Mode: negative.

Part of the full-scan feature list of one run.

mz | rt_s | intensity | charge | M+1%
228.951 | 1128 | 5.4e4 | - | -
726.782 | 1128 | 4.5e4 | - | -
412.888 | 1128 | 4.2e4 | - | -
767.752 | 1130 | 7.4e4 | - | -
860.389 | 1130 | 6.4e4 | - | -
225.969 | 1130 | 6.1e4 | - | -
356.886 | 1130 | 5.4e4 | - | -
154.948 | 1130 | 5.1e4 | - | -
294.927 | 1130 | 4.3e4 | - | -
121.960 | 1130 | 4.0e4 | - | -
246.930 | 1131 | 9.0e4 | - | -
162.954 | 1133 | 1.7e5 | - | -
795.067 | 1133 | 4.7e4 | - | -
389.872 | 1133 | 4.2e4 | - | -
266.930 | 1134 | 1.1e5 | - | -
794.735 | 1134 | 8.9e4 | - | -
843.389 | 1134 | 7.0e4 | - | -
101.013 | 1134 | 5.2e4 | - | -
461.838 | 1134 | 4.7e4 | - | -
222.916 | 1134 | 4.3e4 | - | -
694.269 | 1134 | 3.8e4 | 2 | 72
194.906 | 1135 | 3.6e5 | - | -
673.772 | 1135 | 2.0e5 | 1 | 16
117.929 | 1135 | 1.8e5 | - | -
779.736 | 1135 | 1.4e5 | - | -
567.804 | 1135 | 1.3e5 | - | -
832.717 | 1135 | 1.2e5 | - | -
122.973 | 1135 | 1.1e5 | - | -
799.733 | 1135 | 9.9e4 | - | -
852.717 | 1135 | 9.7e4 | - | -
808.065 | 1135 | 9.1e4 | - | -
180.959 | 1135 | 8.1e4 | - | -
885.700 | 1135 | 7.0e4 | - | -
905.697 | 1135 | 7.0e4 | - | -
865.378 | 1135 | 6.9e4 | - | -
122.932 | 1135 | 6.5e4 | - | -
900.699 | 1135 | 5.5e4 | - | -
134.047 | 1135 | 3.8e4 | - | -
457.839 | 1135 | 3.8e4 | - | -
375.870 | 1137 | 2.8e5 | 1 | 14
734.739 | 1137 | 2.1e5 | - | -
746.748 | 1137 | 1.5e5 | - | -
620.788 | 1137 | 1.5e5 | 1 | 10
726.753 | 1137 | 1.4e5 | - | -
195.906 | 1137 | 5.5e4 | - | -
140.966 | 1137 | 5.3e4 | - | -
229.025 | 1137 | 4.7e4 | - | -
500.825 | 1137 | 4.0e4 | - | -
178.903 | 1137 | 3.9e4 | - | -
456.836 | 1138 | 4.8e5 | - | -
408.856 | 1138 | 3.2e5 | 1 | 8
522.807 | 1138 | 3.1e5 | 1 | 6
355.874 | 1138 | 3.1e5 | 1 | 8
628.775 | 1138 | 2.6e5 | 1 | 14
562.801 | 1138 | 2.3e5 | 1 | 10
693.768 | 1138 | 1.6e5 | - | -
640.784 | 1138 | 1.5e5 | - | -
587.800 | 1138 | 5.5e4 | 1 | 36
840.708 | 1138 | 2.0e5 | - | -
946.674 | 1138 | 1.4e5 | - | -
787.723 | 1138 | 1.3e5 | - | -
754.739 | 1138 | 1.1e5 | - | -
701.754 | 1138 | 9.6e4 | - | -
114.934 | 1138 | 8.1e4 | - | -
122.963 | 1138 | 6.3e4 | - | -
807.719 | 1138 | 6.3e4 | - | -
860.702 | 1138 | 5.2e4 | - | -
469.825 | 1138 | 4.9e4 | - | -
893.689 | 1138 | 4.5e4 | - | -
189.008 | 1138 | 3.9e4 | - | -
681.759 | 1140 | 1.3e5 | 1 | 22
575.791 | 1140 | 5.3e4 | - | -
648.770 | 1140 | 1.0e5 | 1 | 18
288.896 | 1140 | 9.7e4 | - | -
962.647 | 1140 | 8.2e4 | - | -
709.741 | 1140 | 7.7e4 | - | -
668.767 | 1140 | 7.1e4 | - | -
656.757 | 1140 | 7.0e4 | 1 | 41
122.973 | 1140 | 6.5e4 | - | -
762.725 | 1140 | 6.4e4 | - | -
595.787 | 1140 | 4.8e4 | 1 | 47
269.902 | 1140 | 4.6e4 | - | -
113.025 | 1140 | 3.9e4 | - | -
636.762 | 1141 | 8.0e4 | 1 | 35
284.899 | 1141 | 7.6e4 | - | -
286.917 | 1141 | 7.5e4 | - | -
689.746 | 1141 | 6.8e4 | 1 | 22
856.682 | 1142 | 1.6e5 | - | -
750.716 | 1142 | 1.4e5 | - | -
363.861 | 1142 | 1.4e5 | 1 | 18
578.775 | 1142 | 1.0e5 | - | -
383.857 | 1142 | 9.9e4 | 1 | 21
742.725 | 1142 | 8.0e4 | - | -
603.773 | 1142 | 6.2e4 | - | -
114.937 | 1142 | 5.8e4 | - | -
583.777 | 1142 | 5.8e4 | - | -
978.620 | 1142 | 5.7e4 | - | -
778.699 | 1142 | 5.6e4 | - | -
697.732 | 1142 | 5.5e4 | 1 | 42
391.844 | 1142 | 4.8e4 | 1 | 21
118.927 | 1142 | 4.7e4 | - | -
392.882 | 1142 | 4.3e4 | - | -
684.743 | 1142 | 3.8e4 | - | -
538.781 | 1143 | 1.9e5 | 1 | 9
644.748 | 1143 | 1.7e5 | 1 | 24
611.763 | 1143 | 5.7e4 | 1 | 34
664.744 | 1143 | 4.8e4 | 1 | 52
619.750 | 1143 | 4.7e4 | 1 | 48
326.910 | 1143 | 4.6e4 | - | -
432.817 | 1143 | 5.5e5 | 1 | 8
472.810 | 1143 | 2.8e5 | 1 | 4
424.830 | 1143 | 1.6e5 | 1 | 19
180.933 | 1143 | 1.1e5 | - | -
766.689 | 1143 | 9.3e4 | - | -
872.655 | 1143 | 8.1e4 | - | -
220.945 | 1143 | 7.7e4 | - | -
652.735 | 1143 | 6.9e4 | 1 | 44
371.848 | 1143 | 6.6e4 | 1 | 23
591.764 | 1143 | 5.9e4 | 1 | 52
672.731 | 1143 | 5.0e4 | 1 | 34
183.935 | 1143 | 4.1e4 | - | -
994.593 | 1143 | 4.1e4 | - | -
342.884 | 1143 | 3.9e4 | - | -
660.722 | 1145 | 1.2e5 | - | -
782.663 | 1145 | 8.9e4 | - | -
440.804 | 1145 | 7.7e4 | 1 | 44
594.749 | 1145 | 7.6e4 | - | -
888.629 | 1145 | 6.2e4 | - | -
607.738 | 1145 | 5.0e4 | - | -
627.737 | 1145 | 4.9e4 | 1 | 33
904.603 | 1145 | 4.3e4 | - | -
554.757 | 1146 | 1.4e5 | 1 | 7
668.709 | 1146 | 4.2e4 | 1 | 59
615.728 | 1146 | 4.0e4 | 1 | 56
448.791 | 1146 | 3.8e5 | 1 | 10
488.783 | 1146 | 1.7e5 | 1 | 4
676.698 | 1146 | 9.2e4 | 1 | 24
610.725 | 1146 | 6.9e4 | - | -
798.637 | 1146 | 5.0e4 | - | -
721.691 | 1146 | 3.9e4 | - | -
623.715 | 1146 | 3.9e4 | 1 | 48
504.757 | 1148 | 1.5e5 | - | -
692.672 | 1148 | 7.4e4 | 1 | 45
814.611 | 1148 | 5.6e4 | - | -
626.699 | 1148 | 4.9e4 | - | -
920.576 | 1148 | 4.1e4 | - | -
570.730 | 1149 | 1.1e5 | 1 | 11
382.819 | 1149 | 4.2e5 | 1 | 4
161.958 | 1149 | 2.4e5 | - | -
304.870 | 1149 | 9.5e4 | - | -
180.953 | 1149 | 8.6e4 | - | -
200.943 | 1149 | 8.6e4 | - | -
222.892 | 1149 | 5.7e4 | - | -
302.891 | 1149 | 5.5e4 | - | -
506.755 | 1149 | 5.0e4 | - | -
548.747 | 1149 | 4.9e4 | - | -
282.888 | 1149 | 4.8e4 | - | -
156.952 | 1149 | 4.2e4 | - | -
936.548 | 1149 | 3.8e4 | - | -
522.729 | 1150 | 4.1e4 | - | -
398.793 | 1151 | 3.9e5 | - | -
464.765 | 1151 | 3.3e5 | 1 | 8
586.704 | 1151 | 1.2e5 | 1 | 10
520.731 | 1151 | 1.1e5 | - | -
708.645 | 1151 | 6.4e4 | - | -
830.584 | 1151 | 4.7e4 | - | -
320.845 | 1152 | 1.9e5 | - | -
184.930 | 1152 | 1.3e5 | - | -
564.723 | 1152 | 6.4e4 | - | -
724.619 | 1152 | 5.2e4 | - | -
442.784 | 1152 | 4.5e4 | - | -
116.964 | 1152 | 4.2e4 | - | -
318.865 | 1152 | 4.0e4 | - | -
480.739 | 1154 | 3.2e5 | 1 | 7
602.678 | 1154 | 9.9e4 | - | -
536.705 | 1154 | 8.9e4 | - | -
846.561 | 1154 | 4.7e4 | - | -
154.999 | 1154 | 4.6e4 | - | -
604.676 | 1154 | 4.2e4 | - | -
277.858 | 1154 | 3.8e4 | - | -
400.791 | 1155 | 1.0e5 | - | -
162.948 | 1155 | 1.8e5 | - | -
177.932 | 1155 | 1.1e5 | - | -
740.592 | 1155 | 4.8e4 | - | -
116.955 | 1155 | 4.5e4 | - | -
238.866 | 1155 | 4.4e4 | - | -
360.798 | 1157 | 2.0e5 | 1 | 6
482.737 | 1157 | 1.0e5 | - | -
278.852 | 1157 | 3.1e5 | - | -
156.914 | 1157 | 1.6e5 | - | -
416.765 | 1157 | 1.1e5 | - | -
618.654 | 1157 | 9.0e4 | - | -
158.971 | 1157 | 4.6e4 | - | -
322.842 | 1157 | 4.4e4 | - | -
580.697 | 1158 | 7.8e4 | - | -
237.865 | 1158 | 7.7e4 | - | -
420.801 | 1158 | 7.4e4 | - | -
99.009 | 1158 | 4.3e5 | - | -
414.767 | 1158 | 3.1e5 | - | -
200.904 | 1158 | 2.4e5 | - | -
